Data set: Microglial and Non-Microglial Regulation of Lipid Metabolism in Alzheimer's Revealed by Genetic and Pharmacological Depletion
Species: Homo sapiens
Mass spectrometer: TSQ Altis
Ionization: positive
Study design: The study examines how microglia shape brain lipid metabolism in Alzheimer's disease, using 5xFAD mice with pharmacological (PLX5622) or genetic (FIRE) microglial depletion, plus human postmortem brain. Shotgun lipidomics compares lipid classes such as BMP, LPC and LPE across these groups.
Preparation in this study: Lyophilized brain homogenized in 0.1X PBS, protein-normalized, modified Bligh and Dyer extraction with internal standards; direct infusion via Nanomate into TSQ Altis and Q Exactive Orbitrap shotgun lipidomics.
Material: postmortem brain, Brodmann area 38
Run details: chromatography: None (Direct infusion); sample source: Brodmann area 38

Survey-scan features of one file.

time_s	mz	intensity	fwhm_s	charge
6	845.0	2.4e5	8	-
7	974.0	3.2e5	5	-
7	981.6	2.7e5	5	-
7	968.5	2.7e5	8	-
7	755.9	2.4e5	8	-
8	830.0	2.9e5	8	-
8	900.0	2.9e5	8	-
9	823.2	3.5e5	9	-
9	916.1	3.3e5	13	-
9	978.3	2.4e5	7	-
10	697.0	3.7e5	6	-
10	706.8	3.6e5	9	-
10	805.9	3.0e5	8	-
10	908.7	2.4e5	16	-
11	857.3	3.4e5	31	-
11	690.1	2.6e5	13	-
12	874.0	2.9e5	5	1
12	906.8	2.5e5	11	-
12	984.9	2.3e5	12	-
12	892.2	2.0e5	12	-
13	709.9	3.2e5	16	-
13	624.8	3.0e5	15	-
13	861.2	3.0e5	20	-
13	912.0	2.7e5	8	-
14	743.1	3.6e5	13	-
14	875.7	2.8e5	22	-
14	986.2	2.8e5	13	-
14	895.1	2.3e5	13	-
15	970.7	3.5e5	27	-
15	532.9	2.8e5	12	-
15	540.7	2.5e5	6	-
15	967.4	2.2e5	11	-
15	981.9	2.1e5	6	-
15	518.5	2.1e5	6	-
16	745.9	3.0e5	16	-
16	871.3	2.8e5	5	-
16	943.0	2.7e5	10	-
16	894.7	2.5e5	306	-
16	965.7	2.4e5	25	-
17	898.0	3.2e5	27	-
17	624.0	3.1e5	12	-
17	837.5	3.1e5	38	-
17	954.6	2.8e5	21	-
17	995.5	2.3e5	32	-
18	989.3	3.3e5	16	-
18	886.5	2.7e5	44	-
18	756.9	2.6e5	9	-
18	992.1	1.6e5	8	-
19	529.1	3.3e5	35	-
19	934.9	3.1e5	29	-
19	985.9	2.9e5	8	-
19	914.3	2.9e5	12	-
19	940.9	2.7e5	15	-
19	536.7	2.4e5	7	-
19	984.1	2.1e5	10	-
20	979.1	3.3e5	31	-
20	957.5	2.6e5	19	-
20	969.4	2.6e5	7	-
20	889.1	1.9e5	10	-
21	707.2	3.7e5	13	-
21	929.0	3.6e5	12	-
21	823.2	2.9e5	6	-
21	772.2	2.8e5	8	-
21	935.2	2.4e5	11	-
22	959.9	3.4e5	26	-
22	890.4	3.3e5	5	1
22	830.1	3.2e5	7	-
22	904.7	2.7e5	36	-
22	858.1	2.4e5	6	-
22	990.5	2.3e5	12	-
22	976.8	2.2e5	9	-
22	507.9	2.2e5	7	-
23	938.7	3.3e5	15	-
23	844.8	3.0e5	15	-
23	548.8	2.5e5	20	-
23	986.8	2.5e5	7	-
23	976.0	1.9e5	7	-
24	555.0	3.4e5	17	-
24	628.4	3.3e5	41	-
24	717.0	3.3e5	10	-
24	911.8	2.9e5	11	-
24	876.7	2.7e5	29	-
24	986.4	2.6e5	8	-
24	982.9	2.5e5	5	1
24	960.5	2.3e5	25	-
24	981.9	2.1e5	7	-
24	994.5	2.0e5	12	-
25	744.4	2.7e5	6	-
25	841.9	2.6e5	24	-
25	900.5	2.3e5	10	-
25	869.1	2.2e5	20	-
25	993.1	1.9e5	10	-
26	840.1	3.2e5	7	-
26	836.9	3.1e5	17	-
26	884.4	2.8e5	33	-
26	958.0	2.7e5	27	-
26	805.2	2.7e5	10	-
27	883.6	3.1e5	25	-
27	918.0	2.5e5	11	-
27	910.8	2.4e5	13	-
27	918.9	2.4e5	21	-
28	558.5	3.2e5	20	-
28	746.1	3.2e5	17	-
28	807.1	3.1e5	4	-
28	710.2	3.0e5	7	-
28	583.6	2.8e5	17	-
28	974.4	2.6e5	15	-
28	981.0	2.4e5	21	-
28	980.0	1.7e5	11	-
29	951.5	3.6e5	23	1
29	553.5	3.4e5	18	-
29	878.3	2.8e5	24	-
29	507.1	2.6e5	33	-
29	908.4	2.5e5	20	-
29	987.2	2.3e5	21	-
29	889.7	2.2e5	14	-
29	907.3	2.2e5	20	-
30	584.0	3.1e5	21	-
30	898.7	3.0e5	31	-
30	880.2	2.6e5	12	-
30	831.1	2.5e5	8	-
30	998.1	2.0e5	4	-
30	976.4	2.0e5	13	-
31	887.0	2.7e5	15	-
31	955.7	2.6e5	333	-
31	907.8	2.5e5	32	-
31	885.4	2.2e5	10	-
31	977.4	2.1e5	9	-
31	939.5	2.0e5	11	-
32	610.1	2.9e5	20	-
32	597.7	2.8e5	9	-
33	745.5	3.7e5	275	-
33	867.9	3.4e5	17	-
33	836.1	3.0e5	16	-
33	870.0	2.7e5	23	-
33	973.5	2.2e5	13	-
33	990.6	2.1e5	14	-
33	855.9	1.9e5	4	-
34	810.4	3.3e5	13	-
34	821.2	3.2e5	9	-
34	918.5	3.0e5	25	-
34	508.1	2.7e5	23	-
34	939.0	2.3e5	8	-
35	760.9	2.7e5	7	-
35	957.7	2.6e5	34	-
35	996.5	2.3e5	20	-
35	982.8	1.9e5	7	-
36	527.4	3.1e5	14	-
36	554.3	2.9e5	18	-
36	864.2	2.4e5	12	-
37	919.5	3.5e5	44	-
37	883.9	3.4e5	5	-
37	927.7	2.9e5	6	-
37	939.9	2.2e5	22	-
38	744.4	3.0e5	7	-
38	532.0	2.7e5	13	-
39	976.7	2.3e5	16	-
39	951.8	2.2e5	15	-
39	994.9	1.5e5	8	-
40	570.9	3.7e5	16	-
40	604.1	3.0e5	25	-
40	953.9	2.9e5	20	1
40	667.9	2.4e5	6	-
40	866.0	1.8e5	9	-
41	678.7	3.7e5	5	-
41	900.7	3.7e5	304	-
41	560.6	3.0e5	27	-
41	585.9	3.0e5	5	-
41	942.0	2.8e5	25	-
41	898.5	2.6e5	20	-
41	964.5	2.4e5	15	-
41	951.1	2.3e5	12	-
41	534.0	2.3e5	7	-
41	919.9	2.2e5	10	-
42	719.9	3.6e5	11	-
42	887.3	2.7e5	8	-
42	920.3	2.6e5	26	-
42	922.0	2.6e5	29	-
42	964.9	2.4e5	28	-
42	938.5	2.2e5	268	-
43	806.2	3.7e5	11	-
43	896.7	3.4e5	42	-
43	864.6	2.9e5	38	-
43	826.0	2.7e5	8	-
43	879.1	2.6e5	22	-
43	970.3	2.6e5	37	-
43	917.9	2.4e5	14	-
43	983.7	1.9e5	12	-
44	884.9	3.1e5	271	-
44	974.8	3.1e5	12	-
44	923.7	3.0e5	276	1
44	986.7	3.0e5	272	-
44	952.0	2.5e5	266	-
44	867.5	2.5e5	18	-
44	992.6	2.1e5	20	-
44	941.1	1.9e5	7	-
45	585.5	3.5e5	5	-
45	928.7	3.3e5	23	-
45	830.9	3.3e5	10	-
45	871.6	2.8e5	44	-
45	558.2	2.7e5	18	-
45	989.8	2.5e5	280	-
45	897.2	2.5e5	14	-
45	552.0	2.4e5	7	-
45	984.9	2.3e5	278	-
45	889.6	2.2e5	10	-
45	977.7	2.1e5	13	-
45	956.0	2.0e5	7	-
46	960.8	3.7e5	19	-
46	572.1	3.5e5	7	-
46	913.6	3.1e5	10	-
46	981.4	2.3e5	11	-
46	529.8	2.1e5	9	-
47	591.5	3.1e5	12	-
47	578.1	3.0e5	18	-
47	534.3	2.8e5	7	-
47	887.5	2.7e5	285	-
47	895.3	2.6e5	15	-
47	953.4	2.6e5	8	-
47	973.9	2.5e5	10	-
47	968.5	2.4e5	265	-
47	924.0	2.3e5	8	-
47	978.2	2.3e5	8	-
47	994.5	2.2e5	8	-
48	861.3	3.3e5	13	-
48	868.3	2.9e5	12	-
48	954.4	2.5e5	15	-
48	937.6	2.4e5	294	-
48	973.0	2.2e5	8	-
48	506.3	2.0e5	27	-
49	530.2	2.8e5	12	-
49	950.5	2.5e5	26	-
49	972.1	1.7e5	14	-
50	825.5	3.5e5	280	-
50	826.7	3.3e5	36	-
50	599.7	3.3e5	10	-
50	809.1	3.1e5	10	-
50	518.2	3.0e5	30	-
50	889.9	2.6e5	5	-
50	960.5	2.5e5	8	-
50	889.0	2.4e5	8	-
50	969.5	2.3e5	9	-
51	996.8	3.6e5	13	-
51	810.1	3.4e5	15	-
51	556.0	3.4e5	43	-
51	874.0	3.0e5	13	-
51	854.0	2.6e5	6	-
51	910.8	2.6e5	259	-
51	958.3	2.2e5	14	-
52	854.8	3.4e5	10	1
52	905.2	2.9e5	25	-
52	549.2	2.9e5	33	-
52	869.6	2.7e5	22	-
52	953.8	2.5e5	5	-
52	602.0	2.1e5	7	-
53	847.0	3.5e5	251	-
53	870.6	3.0e5	313	-
53	881.8	2.9e5	11	-
53	879.5	2.8e5	265	-
53	857.0	2.8e5	267	-
53	987.7	2.7e5	250	-
53	933.7	2.6e5	278	-
53	936.9	2.6e5	275	-
53	913.1	2.3e5	254	-
53	992.8	2.2e5	10	-
53	965.0	2.0e5	258	-
53	866.0	2.0e5	7	-
53	541.6	1.7e5	6	-
54	641.6	3.6e5	8	-
54	935.3	3.3e5	259	-
54	553.9	2.9e5	13	-
54	522.2	2.9e5	10	-
54	516.3	2.7e5	13	-
54	962.3	2.7e5	8	-
54	979.9	2.6e5	262	-
54	959.4	2.5e5	262	-
54	995.6	2.5e5	251	-
54	967.8	2.4e5	31	-
55	844.4	3.5e5	258	-
55	868.6	3.0e5	6	-
55	892.6	2.9e5	277	-
55	508.4	2.9e5	21	-
55	883.9	2.8e5	259	-
55	584.5	2.6e5	28	-
55	533.9	2.4e5	5	-
55	985.3	2.4e5	7	-
55	560.3	2.3e5	7	-
56	555.3	3.4e5	7	-
56	745.9	3.3e5	262	-
56	558.7	3.3e5	8	-
56	898.3	2.9e5	252	-
56	529.2	2.9e5	10	-
56	907.6	2.8e5	288	-
56	881.5	2.6e5	297	-
56	981.7	2.5e5	22	-
57	550.0	3.4e5	22	-
57	859.8	3.1e5	263	-
57	940.5	3.1e5	260	-
57	839.1	2.9e5	250	-
57	567.0	2.9e5	5	-
57	905.7	2.7e5	282	-
57	975.1	2.7e5	21	-
57	874.4	2.6e5	248	-
57	973.8	2.5e5	256	-
57	968.0	2.3e5	262	-
57	983.5	2.2e5	259	-
58	554.6	3.5e5	25	-
58	899.2	3.1e5	269	-
58	580.2	2.9e5	8	-
58	985.9	2.7e5	288	-
58	957.3	2.5e5	265	-
58	904.7	2.4e5	253	-
58	519.3	2.4e5	9	-
58	863.9	2.0e5	250	-
59	840.9	3.6e5	247	-
59	900.4	3.2e5	262	-
59	966.6	3.1e5	279	1
59	876.7	2.9e5	275	-
59	941.2	2.9e5	7	-
60	997.5	3.7e5	272	1
60	895.8	3.1e5	284	-
60	966.3	2.7e5	258	1
301	652.7	3.6e5	246	-
301	869.0	3.2e5	245	-
301	842.3	2.9e5	248	-
301	956.5	2.8e5	253	-
301	974.8	2.6e5	253	-
302	880.1	2.4e5	258	-
302	998.1	2.0e5	251	-
302	958.6	1.7e5	9	-
303	976.6	2.2e5	254	-
303	978.1	2.1e5	7	-
303	977.2	2.0e5	255	-
303	981.5	1.9e5	8	-
304	717.3	3.3e5	258	-
304	828.1	3.3e5	252	1
304	994.2	3.1e5	275	-
304	868.3	3.0e5	250	-
304	904.3	2.6e5	251	-
305	899.7	3.5e5	300	-
305	887.7	2.5e5	6	-
305	970.2	2.4e5	15	-
305	969.1	2.1e5	6	-
305	944.0	3.3e5	248	-
305	890.7	3.3e5	268	-
305	707.9	3.3e5	251	-
305	896.8	3.2e5	257	-
305	871.0	2.3e5	5	-
305	975.8	2.2e5	250	-
306	716.3	3.7e5	252	-
306	773.8	3.5e5	250	-
306	853.1	3.4e5	4	-
306	892.9	2.7e5	252	-
306	984.9	2.7e5	27	-
306	882.5	2.7e5	42	-
306	910.5	2.7e5	287	-
306	941.2	2.6e5	9	-
306	991.8	2.4e5	8	1
306	888.1	2.1e5	265	-
307	865.2	3.3e5	265	-
307	826.1	3.1e5	253	-
307	851.1	2.8e5	250	-
307	938.9	2.2e5	35	-
308	911.4	3.3e5	6	1
308	800.9	3.0e5	6	-
308	806.9	2.7e5	6	-
309	706.9	3.5e5	8	-
309	999.1	3.4e5	6	-
309	852.3	3.3e5	250	-
309	843.7	2.5e5	303	-
309	873.1	2.2e5	15	-
309	975.4	2.1e5	10	-
309	987.2	2.1e5	6	-
309	727.7	3.6e5	12	-
309	702.0	3.5e5	36	-
309	822.9	3.4e5	6	-
309	857.5	3.2e5	269	-
309	868.1	2.8e5	6	-
309	943.1	2.8e5	277	-
309	979.4	2.6e5	256	-
309	965.7	2.6e5	279	-
309	925.5	2.4e5	270	-
310	922.1	3.5e5	261	-
310	909.9	2.3e5	257	-
311	623.6	3.6e5	6	-
311	913.3	3.1e5	13	-
311	810.1	3.0e5	11	-
311	981.9	2.6e5	254	-
311	910.9	2.3e5	22	-
311	956.2	2.2e5	11	-
311	961.0	2.1e5	41	-
312	825.5	3.2e5	18	-
312	878.2	2.9e5	8	-
312	918.2	2.6e5	258	1
312	892.5	2.4e5	10	-
313	940.8	3.3e5	8	1
313	826.7	3.4e5	14	-
313	868.4	2.9e5	25	-
313	628.0	2.7e5	13	-
313	773.2	2.5e5	6	-
